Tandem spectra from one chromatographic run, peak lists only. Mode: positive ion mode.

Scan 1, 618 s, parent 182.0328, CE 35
moz: [136.0010,117.9907,159.0169,141.0064,58.9541,99.9803,136.0756,182.0331,99.9709,123.0442,122.0603,165.0547,154.0105]
ab: [100,62,22,12,7,6,4,2,2,1,1,1,1]

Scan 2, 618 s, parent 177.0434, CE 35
moz: [149.0234,76.9286,153.9375,99.9468,73.9685]
ab: [100,10,7,4,4]

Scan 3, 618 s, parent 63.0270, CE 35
moz: [63.0270,61.0114,59.9672]
ab: [100,25,1]

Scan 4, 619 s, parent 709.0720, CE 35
moz: [177.0435,336.0530,283.0498,338.0501,285.0465,88.0641,179.0405,71.0377,230.0467,220.1752,391.0529,232.0438,389.0571,105.0904]
ab: [100,73,71,54,42,36,30,12,9,5,5,4,4,3]

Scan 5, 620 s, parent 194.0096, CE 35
moz: [135.0441,72.0815,123.0114,58.0659,62.9598,67.0132,127.1258,53.0723,71.0736]
ab: [100,95,30,26,7,7,6,6,6]

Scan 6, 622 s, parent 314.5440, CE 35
moz: [226.8665,61.9799,88.0873,61.9700,95.0214,64.0292]
ab: [100,52,50,45,42,41]

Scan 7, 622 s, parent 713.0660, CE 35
moz: [179.0405,338.0499,177.0435,285.0467,340.0471,287.0436,88.0641,283.0497,71.0377,181.0373,336.0531,342.0443,90.0613,221.9565]
ab: [100,81,78,65,60,41,40,32,22,22,19,13,12,7]

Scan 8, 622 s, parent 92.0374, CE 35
moz: [52.0190,65.0267,53.0418,64.0035]
ab: [100,21,8,8]

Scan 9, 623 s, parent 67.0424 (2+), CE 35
moz: [69.5014,52.0409,87.4569,57.0645,62.3175,57.9992,117.1589,69.5096,72.4336]
ab: [100,85,77,73,73,72,72,68,67]

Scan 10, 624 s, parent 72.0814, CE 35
moz: [72.0815,55.0550,57.0581]
ab: [100,12,4]

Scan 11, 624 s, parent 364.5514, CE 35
moz: [177.0440,122.8869,107.0556,157.8805,57.0809,104.9997,115.9531]
ab: [100,99,89,83,81,77,75]

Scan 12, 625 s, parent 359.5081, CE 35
moz: [61.9097,277.7856,94.1310,172.8217,344.3037,62.0043]
ab: [100,99,96,95,92,86]

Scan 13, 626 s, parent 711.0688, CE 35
moz: [177.0435,338.0500,285.0468,179.0405,283.0498,88.0642,336.0529,340.0471,287.0440,71.0377,391.0521,181.0376,230.0466,90.0611]
ab: [100,92,71,63,50,45,41,28,23,17,10,8,7,6]

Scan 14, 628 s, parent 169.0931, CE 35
moz: [124.0065,104.0742,122.0846,169.0931,151.0826,74.9316,151.9787,122.0976,89.0553,133.9679,105.9960,81.0703,146.0307,89.0425]
ab: [100,94,56,37,32,18,10,7,7,7,6,4,4,4]

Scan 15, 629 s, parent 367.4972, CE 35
moz: [214.0894,227.9075,268.8405,84.9267]
ab: [100,92,78,74]

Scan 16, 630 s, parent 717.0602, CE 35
moz: [179.0406,340.0470,287.0439,342.0443,181.0376,285.0467,289.0409,88.0642,177.0436,338.0500,90.0613,71.0378,344.0412,283.0498]
ab: [100,83,78,71,58,48,39,38,38,32,18,16,14,10]

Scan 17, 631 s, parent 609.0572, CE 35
moz: [179.0404,340.0467,88.0641,177.0432,285.0468,181.0375,342.0441,287.0443,90.0611,338.0501,289.0402,71.0377,67.0853,323.7986]
ab: [100,93,55,50,46,43,43,40,33,29,21,14,13,12]

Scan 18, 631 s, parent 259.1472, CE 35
moz: [218.9332,218.9461,212.9579,217.1583,189.9423,213.9554,53.0599,223.1863,178.9625,222.0380]
ab: [100,72,69,57,48,42,37,36,35,32]

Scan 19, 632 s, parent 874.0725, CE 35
moz: [338.0498,340.0468,179.0406,285.0470,177.0435,336.0531,342.0446,287.0441,393.0496,88.0641,283.0497,446.0531,447.0547,391.0524]
ab: [100,69,59,46,38,28,27,26,24,21,21,19,15,14]

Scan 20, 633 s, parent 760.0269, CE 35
moz: [156.9401,632.0911,648.0938,177.0434,179.0406,234.9906,192.0356,193.1235,81.0802,111.0013]
ab: [100,96,89,88,86,82,77,76,71,70]

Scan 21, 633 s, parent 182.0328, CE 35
moz: [136.0011,117.9907,159.0170,141.0064,99.9803,58.9541,99.9710,182.0332,122.0603]
ab: [100,73,23,12,10,7,3,1,1]

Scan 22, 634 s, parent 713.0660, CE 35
moz: [179.0405,177.0435,338.0499,285.0468,340.0472,88.0641,287.0439,283.0498,336.0528,181.0374,71.0377,342.0435,90.0613,232.0434]
ab: [100,89,81,78,61,49,42,32,25,23,22,14,13,10]

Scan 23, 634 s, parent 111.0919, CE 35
moz: [111.0920,70.0658]
ab: [100,16]

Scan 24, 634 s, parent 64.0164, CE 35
moz: [64.0188,54.5224,50.6101,50.8429]
ab: [100,65,65,60]

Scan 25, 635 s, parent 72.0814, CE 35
moz: [72.0815,55.0550,57.0581]
ab: [100,13,5]

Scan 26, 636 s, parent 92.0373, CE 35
moz: [52.0190,65.0267,92.0373,54.9432]
ab: [100,23,10,7]

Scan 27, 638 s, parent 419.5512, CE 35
moz: [251.0473,179.0410,57.0708,88.0643,148.0386,114.0174]
ab: [100,95,92,73,71,68]

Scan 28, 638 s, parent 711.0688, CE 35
moz: [177.0434,338.0500,179.0405,285.0468,283.0496,336.0531,88.0642,340.0471,287.0437,71.0377,181.0376,90.0611,230.0468,232.0443]
ab: [100,93,70,64,48,40,38,27,20,18,7,7,7,5]

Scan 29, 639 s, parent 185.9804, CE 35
moz: [139.9957,121.9853,163.0118,145.0012,62.9487,116.1070]
ab: [100,66,26,12,7,4]

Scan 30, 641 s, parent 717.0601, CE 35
moz: [179.0404,340.0471,287.0437,181.0374,342.0438,177.0434,285.0467,88.0641,289.0408,338.0500,90.0612,344.0409,71.0377,73.0347]
ab: [100,69,67,56,55,43,41,36,34,31,23,17,15,9]

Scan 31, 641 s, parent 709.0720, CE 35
moz: [177.0434,283.0495,336.0528,338.0498,285.0467,88.0641,179.0405,71.0377,230.0470,105.0906,90.0612,444.0573,389.0569,124.0402]
ab: [100,74,73,55,44,39,28,14,7,3,3,3,3,3]

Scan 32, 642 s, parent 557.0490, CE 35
moz: [289.0398,98.0347,168.1139,141.4661,177.3807,61.3820]
ab: [100,96,95,89,89,84]

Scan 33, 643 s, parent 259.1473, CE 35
moz: [216.7620,189.9424,212.9594,194.9479,211.9585,251.9863]
ab: [100,36,33,29,25,16]

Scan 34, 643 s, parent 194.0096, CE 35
moz: [135.0440,72.0814,123.0113,58.0658,71.0736,144.1538,104.9139,122.0689,90.0616,151.8824,98.0260,88.9919,73.9177]
ab: [100,92,40,28,8,8,7,7,7,7,6,6,6]

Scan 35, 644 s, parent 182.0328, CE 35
moz: [136.0010,117.9906,159.0170,141.0064,99.9803,58.9541,99.9711,182.0327,154.0103]
ab: [100,68,23,13,9,7,4,2,1]

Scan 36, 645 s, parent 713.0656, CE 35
moz: [179.0404,338.0497,285.0466,177.0434,340.0470,88.0641,287.0438,283.0497,71.0378,336.0527,181.0376,90.0611,342.0435,232.0436]
ab: [100,98,92,91,66,48,45,36,23,21,20,16,15,11]

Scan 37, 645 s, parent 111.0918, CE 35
moz: [111.0919,70.0658]
ab: [100,16]

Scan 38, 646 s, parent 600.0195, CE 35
moz: [527.8897,579.2211,79.0283,132.8559,53.9394]
ab: [100,99,95,95,77]

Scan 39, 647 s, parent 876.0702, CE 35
moz: [340.0481,285.0469,179.0405,393.0499,177.0439,287.0436,338.0510,394.0494,342.0443,395.0476,378.6582,316.3747,102.0745,289.0415]
ab: [100,49,46,44,44,41,40,33,32,31,26,24,24,24]

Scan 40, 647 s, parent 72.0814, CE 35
moz: [72.0815,55.0550,57.0581]
ab: [100,13,4]

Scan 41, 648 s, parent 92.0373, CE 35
moz: [52.0190,65.0267,92.0374,72.4567,55.4480,81.4377,53.1123]
ab: [100,15,10,8,7,7,6]

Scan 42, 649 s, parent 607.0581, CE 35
moz: [179.0406,340.0471,285.0469,338.0500,177.0436,88.0641,287.0437,181.0379,71.0378,342.0448,90.0612,283.0500,336.0540,63.9330]
ab: [100,93,91,76,71,64,45,31,25,21,21,18,16,14]

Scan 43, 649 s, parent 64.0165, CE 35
moz: [60.4966,54.7318,52.7713]
ab: [100,99,96]

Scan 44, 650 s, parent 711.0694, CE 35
moz: [177.0435,338.0501,285.0468,179.0405,283.0496,336.0531,88.0641,340.0468,287.0437,71.0377,90.0612,181.0378,391.0538,230.0470]
ab: [100,83,71,61,48,38,37,29,18,14,11,8,5,4]

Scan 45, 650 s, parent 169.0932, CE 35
moz: [104.0742,122.0846,169.0933,151.0827,124.0065,89.0424,75.0763,136.0507,74.9315]
ab: [100,63,43,38,4,3,3,2,1]

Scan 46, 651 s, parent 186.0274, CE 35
moz: [139.9957,121.9853,163.0116,145.0012,103.9749,62.9487,138.9991,116.1072,163.0185,57.0707,135.9368,135.9883]
ab: [100,45,15,10,7,6,4,4,4,3,3,3]

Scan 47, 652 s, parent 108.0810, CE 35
moz: [108.0811,70.0658,56.9121,90.0858]
ab: [100,2,1,1]

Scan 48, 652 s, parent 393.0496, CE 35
moz: [77.0100,79.0976,93.9134,118.8876,307.1972,79.0405,51.9965]
ab: [100,88,88,86,84,83,74]

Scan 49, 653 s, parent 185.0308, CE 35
moz: [138.9986,137.9982,120.9883,119.9878,162.0151,144.0044,95.0496,161.0141,61.9519,185.0309,143.0036,167.9967,159.0045,180.8237]
ab: [100,61,58,34,28,15,15,14,10,5,5,5,4,4]

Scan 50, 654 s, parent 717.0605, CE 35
moz: [179.0405,340.0471,287.0437,181.0376,342.0443,285.0468,177.0434,88.0641,289.0409,338.0499,90.0612,71.0378,344.0413,283.0507]
ab: [100,88,80,60,58,48,40,40,39,36,30,15,15,9]

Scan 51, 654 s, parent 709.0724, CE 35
moz: [177.0436,283.0498,336.0530,338.0500,285.0470,88.0642,179.0404,71.0378,230.0466,105.0903,489.0079,391.0535,111.1399,124.0403]
ab: [100,70,63,62,45,38,25,15,5,3,2,2,2,2]

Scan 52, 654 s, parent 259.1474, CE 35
moz: [212.9530,189.9420,228.9125,88.8611,233.1369,187.9194,75.0615]
ab: [100,57,29,28,27,26,24]

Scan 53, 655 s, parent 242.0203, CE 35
moz: [213.8079,213.8210,195.9887,180.1746,195.9708,172.9729,180.0324,226.1799,218.9864,170.9756,177.9787,165.2057,214.1243,152.9654]
ab: [100,79,63,40,39,33,25,23,21,20,16,11,11,11]

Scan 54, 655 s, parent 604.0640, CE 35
moz: [587.1145,379.4166,70.9194,373.3764,131.8664,139.1099,78.8867,542.7507,296.0996,54.9037,57.0741,179.2137,61.9827]
ab: [100,89,78,75,73,71,71,69,68,67,65,65,58]

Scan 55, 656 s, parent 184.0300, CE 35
moz: [137.9982,119.9879,161.0142,143.0036,60.9512,101.9775,184.0303,161.0409,111.0557,156.0080]
ab: [100,57,23,11,5,5,3,1,1,1]

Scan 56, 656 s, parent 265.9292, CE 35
moz: [220.1843,203.9756,159.9878,86.0174,220.1953]
ab: [100,35,30,27,27]

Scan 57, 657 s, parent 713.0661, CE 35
moz: [179.0406,177.0435,285.0468,338.0500,340.0470,287.0438,88.0642,283.0497,181.0377,336.0524,71.0378,342.0444,90.0613,232.0442]
ab: [100,89,83,81,62,45,45,35,23,16,15,15,13,6]

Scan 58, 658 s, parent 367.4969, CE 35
moz: [218.9488,218.9370,214.0900,147.1372,125.9737,357.7154,225.8961,271.7763,101.8976,203.0615,327.1489,219.8696,246.8299,248.7721]
ab: [100,48,38,28,28,27,26,25,24,24,24,24,23,22]

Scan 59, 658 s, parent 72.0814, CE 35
moz: [72.0814,55.0550,57.0581]
ab: [100,15,5]

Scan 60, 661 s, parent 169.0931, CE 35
moz: [104.0742,122.0846,169.0933,151.0827,124.0065,75.0762,89.0424,74.9316,136.0507,133.9681,151.9787]
ab: [100,66,40,40,4,3,3,2,2,1,1]

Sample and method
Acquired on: Q Exactive
Preparation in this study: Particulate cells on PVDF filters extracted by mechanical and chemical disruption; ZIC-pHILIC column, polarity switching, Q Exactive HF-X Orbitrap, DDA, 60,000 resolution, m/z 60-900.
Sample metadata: latitude and longitude as deposited: 48.15 N, 123.01 W; setting: Puget Sound seawater, 8 m depth, summer; treatment: 13C7,15N-labelled homarine; time: 12 hours; method: HILIC positive mode DDA; dose: 90 nM; material: marine particulate matter on filter
Data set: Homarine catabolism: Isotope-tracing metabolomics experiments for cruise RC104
